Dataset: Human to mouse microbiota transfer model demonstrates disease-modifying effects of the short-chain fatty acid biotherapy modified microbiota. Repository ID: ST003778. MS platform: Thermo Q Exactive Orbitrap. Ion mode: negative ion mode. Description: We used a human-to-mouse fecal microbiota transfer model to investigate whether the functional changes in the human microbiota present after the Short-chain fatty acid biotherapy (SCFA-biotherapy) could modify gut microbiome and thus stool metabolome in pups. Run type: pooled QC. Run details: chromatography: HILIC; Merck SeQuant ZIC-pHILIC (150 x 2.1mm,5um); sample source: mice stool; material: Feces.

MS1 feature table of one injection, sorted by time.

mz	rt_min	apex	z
278.088	12.54	1.5e6	-
136.088	12.54	1.3e6	-
236.077	12.54	1.2e6	-
242.114	12.54	1.1e6	-
304.050	12.54	8.3e5	1
341.147	12.54	4.8e5	-
356.121	12.54	4.7e5	-
520.133	12.54	4.3e5	-
165.067	12.54	4.3e5	-
518.118	12.54	4.2e5	-
180.078	12.55	2.4e6	1
212.056	12.55	9.6e5	-
243.098	12.55	4.5e5	-
332.110	12.55	3.4e5	-
314.070	12.55	3.4e5	-
240.051	12.55	2.8e5	-
228.099	12.57	1.7e6	-
594.213	12.57	3.8e5	-
192.981	12.57	3.7e5	-
531.150	12.58	6.0e5	-
165.077	12.58	5.4e5	-
261.087	12.58	5.2e5	-
364.117	12.58	3.6e5	-
215.067	12.58	3.5e5	-
227.005	12.58	3.5e5	-
367.124	12.60	1.7e6	1
249.005	12.60	3.5e5	-
448.109	12.60	3.4e5	-
160.098	12.60	3.3e5	-
206.997	12.60	3.1e5	-
132.030	12.61	3.6e5	-
511.251	12.61	2.7e5	-
360.160	12.63	1.7e6	-
175.072	12.63	9.9e5	-
182.013	12.63	5.1e5	-
314.087	12.63	3.9e5	-
359.193	12.63	3.9e5	-
160.040	12.63	3.4e5	-
155.035	12.63	3.1e5	-
300.120	12.64	2.3e6	1
266.078	12.64	1.0e6	-
257.078	12.64	8.6e5	-
381.139	12.64	7.0e5	-
278.045	12.64	5.8e5	-
222.070	12.64	5.5e5	-
159.041	12.64	4.9e5	-
385.161	12.64	3.9e5	-
330.081	12.64	2.9e5	-
276.073	12.64	2.9e5	-
426.126	12.66	2.6e6	1
155.002	12.66	2.6e6	-
158.082	12.66	1.5e6	-
289.140	12.66	9.1e5	-
287.052	12.66	6.1e5	1
365.135	12.66	6.0e5	-
283.093	12.66	4.2e5	-
343.103	12.66	4.0e5	-
234.098	12.66	3.4e5	-
377.109	12.66	2.8e5	-
228.062	12.67	2.7e6	-
168.078	12.67	1.2e6	-
268.083	12.67	1.0e6	-
120.070	12.67	7.8e5	-
288.072	12.67	6.5e5	-
339.072	12.67	4.2e5	-
276.139	12.67	3.2e5	-
287.035	12.67	3.2e5	-
377.156	12.67	3.0e5	-
297.120	12.69	9.3e5	-
220.083	12.69	7.4e5	-
361.162	12.69	4.2e5	-
321.029	12.69	4.0e5	-
406.074	12.69	3.9e5	-
352.042	12.69	3.7e5	-
490.123	12.69	3.1e5	-
337.114	12.70	7.0e5	-
151.061	12.70	4.8e5	-
373.125	12.70	4.7e5	-
298.105	12.70	4.6e5	-
325.101	12.70	4.1e5	-
370.125	12.70	3.9e5	-
379.150	12.70	2.9e5	-
245.043	12.72	2.0e6	-
286.188	12.72	1.1e6	-
321.082	12.72	1.1e6	-
199.028	12.72	7.1e5	-
252.088	12.72	5.3e5	-
166.957	12.72	4.2e5	-
357.077	12.72	3.6e5	-
371.098	12.72	3.1e5	-
314.136	12.72	2.8e5	-
178.072	12.73	2.0e6	-
110.025	12.73	4.8e5	-
203.067	12.75	2.1e6	-
154.062	12.75	1.0e6	-
347.111	12.75	8.3e5	-
413.131	12.75	5.0e5	-
321.065	12.75	4.9e5	-
320.173	12.75	3.8e5	-
341.089	12.75	3.0e5	-
292.167	12.75	2.8e5	-
281.088	12.76	7.4e5	-
152.083	12.76	5.4e5	-
117.019	12.76	3.2e5	-
302.088	12.78	2.4e6	1
154.014	12.78	1.6e6	-
296.100	12.78	1.6e6	-
299.087	12.78	7.6e5	-
403.087	12.78	4.7e5	-
797.155	12.78	4.6e5	-
315.204	12.78	4.2e5	-
345.166	12.78	2.9e5	-
196.073	12.79	1.3e6	-
313.056	12.79	4.9e5	-
156.078	12.79	4.7e5	-
449.130	12.79	4.5e5	-
169.017	12.79	3.7e5	-
122.025	12.81	1.6e6	-
368.098	12.81	3.4e5	-
355.150	12.81	3.3e5	-
231.087	12.82	1.1e6	-
391.136	12.82	5.1e5	-
294.991	12.82	3.4e5	-
207.051	12.84	1.9e6	-
263.097	12.84	9.2e5	-
258.182	12.84	9.1e5	-
398.075	12.84	8.3e5	2
194.043	12.84	7.7e5	-
300.071	12.84	5.4e5	-
218.103	12.84	4.1e5	-
167.013	12.85	2.5e6	-
224.067	12.85	4.0e5	-
405.071	12.87	1.7e6	-
162.077	12.87	8.7e5	-
217.046	12.88	2.5e6	1
190.072	12.88	2.3e6	1
129.019	12.88	1.7e6	-
118.051	12.88	4.0e5	-
144.030	12.88	2.8e5	-
246.062	12.90	7.9e5	-
307.097	12.90	5.5e5	-
126.905	12.90	3.5e5	-
325.115	12.90	3.4e5	-
319.115	12.91	8.0e5	-
197.068	12.91	3.9e5	-
159.030	12.93	3.8e5	-
273.121	12.93	3.8e5	-
284.045	12.94	1.1e6	-
148.077	12.94	5.5e5	-
348.080	12.94	3.3e5	-
276.054	12.94	2.9e5	-
245.114	12.96	1.7e6	-
158.119	12.96	1.6e6	1
232.082	12.96	1.4e6	-
213.088	12.96	1.0e6	-
281.066	12.96	6.2e5	-
89.024	12.96	4.9e5	-
327.132	12.96	2.9e5	-
220.119	12.97	2.1e6	-
545.172	12.97	6.0e5	-
442.156	12.97	2.7e5	-
288.122	12.99	1.1e6	-
185.012	12.99	7.9e5	-
99.045	12.99	4.3e5	-
123.056	12.99	4.0e5	-
206.103	12.99	3.3e5	-
222.098	12.99	3.2e5	-
197.045	13.00	2.0e6	-
167.021	13.00	1.8e6	-
239.077	13.00	9.9e5	-
152.996	13.00	8.6e5	-
419.141	13.00	5.0e5	-
289.070	13.00	4.4e5	-
359.090	13.00	4.3e5	-
144.103	13.00	3.5e5	-
354.142	13.00	2.8e5	-
362.183	13.02	2.1e6	1
190.094	13.02	1.0e6	-
113.036	13.02	1.0e6	-
328.133	13.02	5.3e5	-
429.147	13.02	4.2e5	-
469.168	13.02	3.2e5	-
165.026	13.02	3.1e5	-
267.072	13.03	2.4e6	-
202.049	13.03	1.7e6	-
253.093	13.03	1.5e6	-
539.103	13.03	4.0e5	-
468.172	13.03	3.4e5	-
167.997	13.03	2.8e5	-
202.072	13.05	2.3e6	-
282.109	13.05	1.2e6	-
258.073	13.05	1.0e6	-
239.056	13.05	9.0e5	-
343.031	13.05	7.7e5	-
275.108	13.05	6.9e5	-
345.106	13.05	4.4e5	-
213.007	13.05	3.7e5	-
201.088	13.05	2.8e5	-
87.009	13.05	2.7e5	-
145.062	13.07	6.4e5	-
232.093	13.07	5.1e5	-
246.044	13.07	3.7e5	-
132.066	13.08	3.8e5	-
296.086	13.08	3.5e5	-
242.067	13.10	1.1e6	-
204.051	13.10	7.9e5	-
297.083	13.10	4.2e5	-
258.109	13.11	1.3e6	-
428.142	13.11	1.1e6	-
229.083	13.11	6.3e5	-
202.083	13.11	5.4e5	-
228.051	13.11	4.0e5	-
211.028	13.11	3.1e5	-
415.173	13.11	3.0e5	-
237.040	13.13	1.7e6	1
492.183	13.13	4.5e5	-
230.114	13.13	3.7e5	-
211.001	13.13	3.3e5	-
273.073	13.13	2.9e5	-
182.997	13.14	1.4e6	-
306.091	13.14	2.9e5	-
234.062	13.16	5.3e5	-
256.059	13.16	3.6e5	-
253.083	13.16	3.3e5	-
307.066	13.16	2.7e5	-
201.040	13.17	1.8e6	-
164.039	13.17	9.8e5	-
386.131	13.17	4.1e5	-
377.108	13.17	3.8e5	-
209.045	13.19	6.9e5	-
403.103	13.19	5.1e5	-
391.075	13.19	5.0e5	-
677.213	13.19	4.8e5	-
311.099	13.19	4.8e5	-
411.058	13.19	4.5e5	-
387.224	13.19	2.9e5	-
279.072	13.20	5.1e5	-
293.045	13.20	4.1e5	-
161.057	13.20	3.8e5	-
319.134	13.20	3.6e5	-
244.046	13.22	1.1e6	-
285.109	13.22	6.1e5	-
210.044	13.22	5.6e5	-
385.093	13.23	5.2e5	-
634.106	13.23	3.9e5	-
401.072	13.23	3.0e5	-
256.094	13.25	8.0e5	-
390.079	13.26	1.4e6	-
272.173	13.26	3.8e5	-
234.044	13.28	4.1e5	-
372.224	13.28	3.4e5	-
328.116	13.28	2.7e5	-
318.131	13.29	2.1e6	-
221.012	13.29	5.0e5	-
314.071	13.29	3.1e5	-
383.069	13.31	6.3e5	2
165.026	13.31	2.7e5	-
173.093	13.32	1.0e6	-
244.167	13.32	7.3e5	-
201.124	13.32	5.7e5	-
285.085	13.32	4.7e5	-
593.150	13.32	3.6e5	-
174.077	13.34	1.5e6	1
364.049	13.34	1.2e6	-
165.055	13.34	3.8e5	-
244.094	13.34	3.0e5	-
426.126	13.35	2.0e6	1
189.077	13.35	7.2e5	-
245.078	13.35	5.4e5	-
251.056	13.38	1.2e6	-
137.987	13.38	5.4e5	-
115.004	13.38	5.1e5	-
224.093	13.38	2.8e5	-
247.082	13.40	2.5e6	1
295.104	13.40	1.5e6	-
257.114	13.41	2.8e6	-
334.078	13.41	1.5e6	-
330.080	13.41	4.0e5	1
809.256	13.41	3.5e5	1
236.057	13.41	3.4e5	-
288.082	13.41	3.0e5	-
366.046	13.43	7.2e5	1
208.025	13.43	2.9e5	-
238.072	13.45	1.9e6	-
207.030	13.45	9.0e5	-
440.255	13.46	1.3e6	-
405.048	13.46	9.2e5	1
235.046	13.46	5.5e5	-
224.020	13.46	4.2e5	-
264.054	13.46	3.9e5	-
87.009	13.46	3.3e5	-
194.033	13.46	3.0e5	-
418.147	13.49	9.6e5	-
327.118	13.49	4.1e5	-
355.149	13.51	5.4e5	-
345.142	13.51	4.0e5	-
175.072	13.51	3.0e5	-
271.130	13.52	8.3e5	-
191.067	13.52	4.4e5	-
377.120	13.52	3.4e5	-
351.039	13.52	3.1e5	-
326.087	13.52	3.0e5	-
226.083	13.54	8.3e5	-
159.066	13.54	4.6e5	-
194.082	13.54	3.7e5	-
321.168	13.54	3.2e5	-
241.131	13.55	1.0e6	-
163.025	13.55	8.9e5	-
226.072	13.55	6.1e5	-
187.061	13.57	9.3e5	-
195.008	13.57	6.0e5	-
441.258	13.57	3.5e5	-
266.069	13.57	2.9e5	-
941.296	13.57	2.8e5	-
220.082	13.58	8.0e5	-
274.056	13.58	4.3e5	-
297.107	13.58	2.8e5	-
362.133	13.58	2.7e5	-
273.146	13.60	6.5e5	-
360.142	13.60	4.2e5	-
245.093	13.60	3.1e5	-
217.018	13.60	3.1e5	-
267.051	13.60	3.0e5	-
363.167	13.61	1.1e6	1
252.063	13.61	6.7e5	-
303.139	13.61	4.2e5	-
303.061	13.63	6.3e5	-
243.062	13.63	5.2e5	-
212.056	13.64	1.5e6	1
318.065	13.64	3.7e5	-
356.157	13.64	3.4e5	-
301.104	13.66	2.6e6	1
304.066	13.66	3.4e5	-
107.049	13.66	3.3e5	-
154.018	13.67	6.3e5	-
333.131	13.67	4.3e5	-
94.029	13.67	4.2e5	-
299.041	13.67	3.0e5	-
238.083	13.69	6.0e5	-
409.134	13.69	5.0e5	-
662.101	13.69	3.6e5	-
205.035	13.70	2.7e6	-
228.037	13.70	3.8e5	-
373.136	13.70	2.8e5	-
346.056	13.72	2.8e6	1
160.061	13.72	5.8e5	-
222.020	13.72	4.2e5	-
192.023	13.72	3.6e5	-
250.045	13.72	3.5e5	-
375.139	13.72	3.2e5	-
148.061	13.72	3.1e5	-
272.089	13.73	1.5e6	1
374.157	13.73	6.5e5	-
358.056	13.73	6.2e5	-
355.114	13.73	4.2e5	-
219.087	13.73	4.0e5	-
182.057	13.75	5.5e5	-
456.173	13.75	4.0e5	-
327.088	13.76	9.1e5	-
197.012	13.76	4.2e5	-
286.105	13.78	1.1e6	1
285.060	13.78	4.5e5	-
163.040	13.78	3.3e5	-
343.061	13.80	3.9e5	-
206.997	13.80	3.0e5	-
231.098	13.81	1.0e6	-
296.077	13.81	8.5e5	-
339.093	13.81	6.1e5	-
218.078	13.81	3.2e5	-
239.115	13.83	1.4e6	1
203.104	13.83	6.9e5	-
310.093	13.83	2.8e5	-
186.052	13.83	2.7e5	-
152.035	13.84	4.7e5	-
258.061	13.86	2.2e6	-
275.089	13.86	9.0e5	-
373.161	13.86	3.6e5	-
335.093	13.86	3.4e5	-
250.093	13.89	1.6e6	-
270.109	13.90	2.2e6	1
231.016	13.90	2.9e5	-
280.104	13.92	1.2e6	-
193.072	13.92	1.0e6	-
415.175	13.92	6.9e5	-
126.530	13.93	3.9e5	-
230.013	13.96	2.8e6	-
371.158	13.96	5.5e5	-
405.151	13.96	4.3e5	-
210.077	13.96	4.1e5	-
224.068	13.98	1.3e6	-
181.072	13.98	1.2e6	-
242.115	14.01	2.7e5	-
244.166	14.02	2.7e5	-
431.168	14.04	2.7e5	-
237.061	14.05	8.7e5	-
231.051	14.05	6.4e5	-
176.056	14.07	1.3e6	-
306.092	14.07	7.5e5	-
414.199	14.07	7.0e5	-
313.056	14.07	4.1e5	-
